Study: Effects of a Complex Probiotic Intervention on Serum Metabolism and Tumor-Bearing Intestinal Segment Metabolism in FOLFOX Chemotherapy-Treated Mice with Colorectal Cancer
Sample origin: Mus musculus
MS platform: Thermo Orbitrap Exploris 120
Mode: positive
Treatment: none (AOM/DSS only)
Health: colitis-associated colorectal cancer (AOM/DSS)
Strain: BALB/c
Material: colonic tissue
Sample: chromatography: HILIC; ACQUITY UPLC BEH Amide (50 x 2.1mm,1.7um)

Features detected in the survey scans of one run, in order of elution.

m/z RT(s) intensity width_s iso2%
107.967 7 1.2e6 6 -
136.062 7 7.8e5 6 -
74.094 11 1.3e5 12 -
319.284 14 2.2e6 2 -
436.399 14 1.7e6 6 -
392.373 14 1.5e6 5 -
421.222 14 1.4e6 3 -
347.315 14 7.0e5 4 -
928.831 14 9.9e5 3 -
480.425 14 7.6e5 4 -
429.318 15 1.8e6 3 -
820.738 15 1.4e6 3 -
465.249 15 1.2e6 3 -
524.451 15 8.4e5 3 -
510.306 15 6.9e5 3 -
457.350 15 4.1e5 3 -
704.582 16 2.0e6 3 -
708.613 16 1.9e6 3 -
540.447 16 1.9e6 5 -
682.596 16 1.7e6 3 -
678.566 16 1.7e6 3 -
662.571 16 1.6e6 2 -
445.368 16 1.5e6 3 -
469.392 16 1.4e6 4 -
676.551 16 1.3e6 3 -
525.248 16 1.2e6 3 -
601.519 16 1.1e6 3 -
481.223 16 9.0e5 3 -
311.258 16 8.8e5 3 -
822.752 16 6.9e5 3 -
335.258 16 5.7e5 4 -
509.276 16 5.1e5 3 -
631.467 16 1.8e6 3 -
439.389 16 1.7e6 2 -
301.216 16 1.3e6 6 -
629.450 16 1.1e6 3 -
313.273 16 7.9e5 4 -
357.240 16 4.4e5 3 -
458.348 17 2.3e6 3 -
294.227 17 2.2e6 3 -
